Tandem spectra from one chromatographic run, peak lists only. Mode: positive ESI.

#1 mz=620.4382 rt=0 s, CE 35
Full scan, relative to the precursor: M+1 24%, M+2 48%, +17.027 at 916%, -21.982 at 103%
Dominant (70-100%) at m/z 620.4413.
Major (30-70%) at m/z 133.0856 603.4114 89.0596.
Minor (10-30%) at m/z 233.1901 277.2163 222.1372 105.0514 150.9794.

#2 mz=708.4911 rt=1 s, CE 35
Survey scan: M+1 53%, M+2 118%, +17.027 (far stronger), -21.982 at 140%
Dominant (70-100%) at m/z 495.2703.
Major (30-70%) at m/z 708.4984 663.4589 607.3961 551.3351.
Minor (10-30%) at m/z 89.0600 691.4664 383.1431 327.0791 439.2059 622.7262 368.8256 133.0866 426.3433.

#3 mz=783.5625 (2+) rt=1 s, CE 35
Dominant (70-100%) at m/z 173.4598.
Minor (10-30%) at m/z 133.0859.
Trace (0-10%) at m/z 961.0845 1103.4060 212.7975 1019.9547 599.3224 267.7910 416.6362 283.4003 602.9686 147.2933 241.4361 187.7130.

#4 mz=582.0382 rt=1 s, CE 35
Dominant (70-100%) at m/z 89.0597.
Major (30-70%) at m/z 133.0859 283.2645 453.8744 380.8477 560.8008 160.8287 458.8425 163.9556 328.1786 206.9400.

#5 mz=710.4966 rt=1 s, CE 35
Dominant (70-100%) at m/z 89.0602.
Major (30-70%) at m/z 133.0865 94.9497 526.7059 118.0114 270.2219 392.0149 173.2034.

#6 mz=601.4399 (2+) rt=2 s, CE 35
Dominant (70-100%) at m/z 173.4603.
Minor (10-30%) at m/z 133.0859 177.1122 1059.2963 1163.0671 451.7370 569.2561.
Trace (0-10%) at m/z 337.0884 1006.3047 712.4968 221.6418 417.2596 1039.5404 997.2835.

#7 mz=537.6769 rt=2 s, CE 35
Dominant (70-100%) at m/z 89.0596.
Major (30-70%) at m/z 133.0863 254.7654 138.8329 482.0528 220.1252 191.0374 118.9691.

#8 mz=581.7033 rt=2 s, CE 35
Dominant (70-100%) at m/z 89.0597 177.1128 127.1013 371.0063 201.1106 102.0511 195.9707 312.1146 133.0858 408.1946 244.1199.

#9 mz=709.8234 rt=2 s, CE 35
Dominant (70-100%) at m/z 664.4594 133.0865 89.0601 177.1128.
Major (30-70%) at m/z 87.0444 496.2728 417.0344 226.2540 235.2928 109.0693 350.1518 276.1690 188.1467 229.9873.

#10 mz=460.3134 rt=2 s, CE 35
Dominant (70-100%) at m/z 164.9197 387.7141 415.2573.
Major (30-70%) at m/z 180.7885 232.8179 119.0854 104.8706.

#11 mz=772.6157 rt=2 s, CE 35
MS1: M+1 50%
Dominant (70-100%) at m/z 89.0596.
Major (30-70%) at m/z 436.4415 286.9415 521.7303 239.1892 419.2606 264.2653 204.8215 194.1755 141.9342 131.9336 118.8810 133.0856 109.9751.

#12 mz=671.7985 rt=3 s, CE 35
Dominant (70-100%) at m/z 89.0596 133.0858.
Major (30-70%) at m/z 177.1124 505.7881 636.9668 558.6050 312.3017 87.0440 509.2353 545.2203 95.0928.
Minor (10-30%) at m/z 405.8672 138.0911.

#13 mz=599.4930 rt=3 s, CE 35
Dominant (70-100%) at m/z 599.4934 133.0858 89.0595.
Major (30-70%) at m/z 316.9669 215.1154.
Minor (10-30%) at m/z 115.9877.

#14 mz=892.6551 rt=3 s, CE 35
Dominant (70-100%) at m/z 133.0860.
Major (30-70%) at m/z 224.0649 516.0388 492.9281 244.9606 756.1058 164.9694 160.0419 144.1757 128.9394 120.9504 113.9947 109.1365.

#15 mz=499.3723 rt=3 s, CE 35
Dominant (70-100%) at m/z 89.0595 362.8658.
Major (30-70%) at m/z 164.9205 133.0856 306.8941 108.8466 119.1108 95.9650 176.0031 296.7601 284.2263 174.1363 160.8771.

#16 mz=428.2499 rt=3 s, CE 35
Dominant (70-100%) at m/z 89.0598 164.9202 293.3138 133.0860.
Major (30-70%) at m/z 152.9558 275.9823 248.0096 147.8155.

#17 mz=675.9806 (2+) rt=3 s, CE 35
Dominant (70-100%) at m/z 173.4628.
Major (30-70%) at m/z 147.3555.
Minor (10-30%) at m/z 147.3655 147.3749 147.3458 603.2576 1188.4922 823.7729 182.4003 133.0860 1062.0701 230.2048 140.1157 153.6524.

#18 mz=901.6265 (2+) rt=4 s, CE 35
Dominant (70-100%) at m/z 173.4643.
Major (30-70%) at m/z 173.4550.
Minor (10-30%) at m/z 1475.8335 903.7772 782.4243 550.3258 1064.0765 626.0170 821.7352 357.7095 321.2161 225.4019 161.4777 152.7162.

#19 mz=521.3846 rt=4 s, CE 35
Dominant (70-100%) at m/z 89.0596 105.0695 478.8733.
Major (30-70%) at m/z 452.5035 84.0415.

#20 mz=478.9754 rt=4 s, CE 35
Dominant (70-100%) at m/z 133.0860 230.9084.
Major (30-70%) at m/z 198.9825 343.8495 384.4139.

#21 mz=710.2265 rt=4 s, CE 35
Dominant (70-100%) at m/z 89.0602.
Major (30-70%) at m/z 133.0865 87.0445.
Minor (10-30%) at m/z 172.8493.

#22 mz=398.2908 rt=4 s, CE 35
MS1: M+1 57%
Dominant (70-100%) at m/z 300.8351 318.8456.
Major (30-70%) at m/z 159.0700 157.8690 213.8405 85.9845 88.0979 166.8472.

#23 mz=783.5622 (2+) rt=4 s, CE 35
Dominant (70-100%) at m/z 173.4637.
Minor (10-30%) at m/z 173.4547 748.8101 1245.1082 1522.0433 778.2423 325.8979.
Trace (0-10%) at m/z 290.2723 133.0858 283.0368 344.3264 165.4776 194.5286 143.4776.

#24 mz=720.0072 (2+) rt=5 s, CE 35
Dominant (70-100%) at m/z 173.4563 173.4656.
Major (30-70%) at m/z 1393.9419 460.1375.
Minor (10-30%) at m/z 474.4860 260.6584 545.6283 198.1236 477.4052 344.1344 443.1532 162.3426 133.4836 147.4590.

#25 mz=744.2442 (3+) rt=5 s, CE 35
Dominant (70-100%) at m/z 173.4579.
Major (30-70%) at m/z 727.5566.
Minor (10-30%) at m/z 173.4671 1686.2113 480.7518 1892.6716 1767.8101 552.6503 394.1823 212.9457 408.9922 212.9340 176.4621 236.8802.

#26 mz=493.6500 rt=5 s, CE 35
Dominant (70-100%) at m/z 89.0597.
Major (30-70%) at m/z 133.0859 407.2084 130.9942 179.1346 267.2251 489.4148 322.8636 261.9898.

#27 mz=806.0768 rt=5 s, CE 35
Dominant (70-100%) at m/z 133.0858 89.0596 567.2669.
Major (30-70%) at m/z 228.8439 195.1212 177.1118 206.8539 156.8011 141.1663 129.0070 99.0854.

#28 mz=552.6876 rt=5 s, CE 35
Dominant (70-100%) at m/z 89.0596.
Major (30-70%) at m/z 419.0332 468.2616 473.7471 247.9542.

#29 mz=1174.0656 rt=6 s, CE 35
Dominant (70-100%) at m/z 988.4111 287.9607 395.1125 335.2871 325.3285 844.1725 254.1566.
Major (30-70%) at m/z 135.8385.

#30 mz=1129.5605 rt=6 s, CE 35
Dominant (70-100%) at m/z 442.3571 694.1159 1009.2410 385.1726 246.0497 147.9983 152.9380 192.0354.
Major (30-70%) at m/z 144.9764.

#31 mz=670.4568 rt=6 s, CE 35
Dominant (70-100%) at m/z 89.0597.
Major (30-70%) at m/z 133.0860 276.0769 631.6750 440.1474 554.0178 645.0840 494.7287 116.1186 575.9048 307.1687 507.9240.

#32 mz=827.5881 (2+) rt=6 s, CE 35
Dominant (70-100%) at m/z 173.4593.
Minor (10-30%) at m/z 1266.5963 1392.9911 1223.1211 953.0218.
Trace (0-10%) at m/z 774.5646 1312.8544 520.0045 521.2274 439.1459 504.1537 159.7575 908.4715.

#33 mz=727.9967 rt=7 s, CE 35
Dominant (70-100%) at m/z 89.0600 663.1519 177.1130.
Major (30-70%) at m/z 599.6976 214.1907 457.9893 403.9156 394.8972 173.2049 131.0166.

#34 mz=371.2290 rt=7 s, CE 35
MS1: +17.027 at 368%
Dominant (70-100%) at m/z 129.0544 101.0597.
Major (30-70%) at m/z 147.0651 289.9773 135.0386 224.0925 93.9617.

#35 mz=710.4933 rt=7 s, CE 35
Dominant (70-100%) at m/z 89.0602.
Major (30-70%) at m/z 133.0862 87.0445 522.9266 433.8780 206.2448 180.7793 589.6024 229.9457 162.8670.

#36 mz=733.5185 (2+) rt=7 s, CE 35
Dominant (70-100%) at m/z 173.4576.
Major (30-70%) at m/z 147.3634 173.4667 147.3532.
Minor (10-30%) at m/z 147.3719 147.3437 147.3332 657.5923 624.8221 342.7119 263.0122 190.7981 262.9300 236.4810.

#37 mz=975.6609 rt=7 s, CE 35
Dominant (70-100%) at m/z 628.6893 505.6902 563.5939 482.2467 133.0858 556.5475 338.3517 327.7862 625.4335 190.8349.
Major (30-70%) at m/z 164.0833 139.0445 119.9906.

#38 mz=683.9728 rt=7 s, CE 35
Dominant (70-100%) at m/z 89.0597.
Major (30-70%) at m/z 133.0860 511.3829 472.4294 183.8470 450.9164 586.5637 420.1698 152.9993 142.1135 182.9000 83.0854.

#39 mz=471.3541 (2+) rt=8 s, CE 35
Dominant (70-100%) at m/z 173.4585.
Major (30-70%) at m/z 147.3550.
Minor (10-30%) at m/z 133.0858 147.3646 147.3452 147.3754 687.2440 515.5573 410.5462 129.2037 380.0772 242.9303 353.2347 231.7254.

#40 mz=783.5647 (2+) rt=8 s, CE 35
Dominant (70-100%) at m/z 173.4565 173.4661.
Minor (10-30%) at m/z 1012.4285 1227.4962 1206.4690 294.2202 414.3640 1221.0404 212.2447 317.7696 209.6425 206.3174 207.1622 224.8767.

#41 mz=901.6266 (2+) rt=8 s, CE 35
Dominant (70-100%) at m/z 173.4592.
Trace (0-10%) at m/z 426.0823 241.4075 993.0671 242.9937 265.8311 313.3737 167.8737 168.1867 185.5058 153.8340 193.5103 162.8993 159.7331.

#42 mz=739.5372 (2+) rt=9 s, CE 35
Dominant (70-100%) at m/z 173.4595.
Minor (10-30%) at m/z 1433.0039 348.9785 789.8682 374.6865 484.0481 541.7759 679.1629 254.6968 190.3953 787.2975 256.3016 219.1446 271.9156.

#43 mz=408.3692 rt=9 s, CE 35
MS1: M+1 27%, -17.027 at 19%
Dominant (70-100%) at m/z 89.0595 196.1262 195.1229 133.0858.
Major (30-70%) at m/z 242.2194 268.7117 128.0281.

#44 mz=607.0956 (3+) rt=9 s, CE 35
Dominant (70-100%) at m/z 173.4649.
Major (30-70%) at m/z 173.4554.
Minor (10-30%) at m/z 591.3578 1169.8491 715.1966 637.4457 465.8116 1422.8477 239.8902 1674.1398 461.8067 814.5488 836.5362.
Trace (0-10%) at m/z 404.7367.

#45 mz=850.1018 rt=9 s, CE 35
Dominant (70-100%) at m/z 89.0596 501.5726 254.1022.
Major (30-70%) at m/z 502.8465 408.8142 140.0733 172.9611 128.9631 95.0033.

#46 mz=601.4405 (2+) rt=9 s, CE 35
Dominant (70-100%) at m/z 173.4648.
Major (30-70%) at m/z 173.4554 133.0859.
Minor (10-30%) at m/z 417.2591 134.0891 701.8198 177.1122 731.2571 837.1002 416.2568 608.1504 756.1974 285.9888 499.0467.

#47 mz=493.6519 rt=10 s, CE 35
Dominant (70-100%) at m/z 89.0597 87.0449 327.6539 220.1281 338.6941 171.0445 81.0810 229.2285 94.9894 386.2950 367.8965 361.1671.

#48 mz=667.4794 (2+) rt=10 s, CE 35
Dominant (70-100%) at m/z 173.4565 173.4660.
Major (30-70%) at m/z 669.4194.
Minor (10-30%) at m/z 597.6085 1294.3575 633.4468 1106.4647 133.0860 189.5602 316.9593 245.5233 477.5236 219.9071 204.9432.

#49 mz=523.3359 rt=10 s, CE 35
Dominant (70-100%) at m/z 285.0557 133.0857 319.3782 89.0596 326.9215 124.0996.

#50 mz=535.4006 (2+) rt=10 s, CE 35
Dominant (70-100%) at m/z 173.4566 133.0858.
Major (30-70%) at m/z 173.4661.
Minor (10-30%) at m/z 177.1117 442.8016 970.6275 221.1387 316.0569 410.6801 205.8410 510.7506 731.0110 242.3840 315.2494.

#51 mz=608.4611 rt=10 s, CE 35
Dominant (70-100%) at m/z 89.0596 133.0861.
Major (30-70%) at m/z 219.0229 87.0440 549.7114 134.9032 455.1089 330.2561.

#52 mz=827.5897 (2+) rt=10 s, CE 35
Dominant (70-100%) at m/z 173.4573.
Major (30-70%) at m/z 173.4666.
Minor (10-30%) at m/z 1206.4877 1609.0961 774.1373 496.4094 974.8270 922.4772 216.0678 364.2181 368.2609 206.5380 140.8311 192.3968.

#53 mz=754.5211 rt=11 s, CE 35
Dominant (70-100%) at m/z 424.0832 463.5476 568.0685 287.0452 219.1293 276.2192 89.0597 183.9295 133.0859.
Major (30-70%) at m/z 155.1211 145.9557 101.9340 125.0033 111.8423.

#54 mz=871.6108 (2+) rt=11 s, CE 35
Dominant (70-100%) at m/z 173.4651.
Major (30-70%) at m/z 173.4557.
Minor (10-30%) at m/z 1529.0651 909.0077 1346.4036 644.2975 150.0879 182.8777 159.5022 202.0777 198.3915 210.6797 180.4233 148.5660.

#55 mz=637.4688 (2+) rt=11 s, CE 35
Dominant (70-100%) at m/z 173.4635.
Minor (10-30%) at m/z 173.4544 840.3258 1144.7979 292.3128 746.0170 782.8671 833.5296 1148.1088 950.3511 224.9592.
Trace (0-10%) at m/z 133.0854 242.0443 138.1215.

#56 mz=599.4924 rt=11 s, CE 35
Dominant (70-100%) at m/z 599.4929 133.0858.
Major (30-70%) at m/z 89.0596 587.0704 87.0442 219.1275 185.9438 542.0637 407.8767 143.1349 485.5448 87.0605 247.2164.
Minor (10-30%) at m/z 157.8609.

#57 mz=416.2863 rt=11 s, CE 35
Dominant (70-100%) at m/z 89.0597.
Major (30-70%) at m/z 233.9904 318.3609 133.0858 311.1726 140.1167 406.8950 137.9788 91.9735.

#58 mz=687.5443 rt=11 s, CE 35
Dominant (70-100%) at m/z 133.0858 89.0599.
Major (30-70%) at m/z 432.0202 357.4188 209.8242 421.2307 96.8795 594.7723 340.0004.

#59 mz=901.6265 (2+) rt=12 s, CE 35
Dominant (70-100%) at m/z 173.4580.
Minor (10-30%) at m/z 173.4678 603.5353 1544.7822.
Trace (0-10%) at m/z 1706.8505 608.2542 544.3915 346.5267 410.7917 669.6046 182.3981 182.9548 541.8932 396.8065.

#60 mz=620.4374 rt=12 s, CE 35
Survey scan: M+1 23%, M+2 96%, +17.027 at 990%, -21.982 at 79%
Dominant (70-100%) at m/z 620.4420.
Major (30-70%) at m/z 89.0596 603.4118 133.0859.
Minor (10-30%) at m/z 277.2163 233.1899 121.0645 87.0441 326.0378 478.3487 454.7539 115.1578 140.0370.

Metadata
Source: Homo sapiens
Mass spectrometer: Obitrap ID-X Tribrid
This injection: clinical group: deceased body donor; decomposition stage: Skeletonised; method: reversed-phase C18, positive ESI, lipidomics; material: tibial bone; time: 834 days post-mortem
Study: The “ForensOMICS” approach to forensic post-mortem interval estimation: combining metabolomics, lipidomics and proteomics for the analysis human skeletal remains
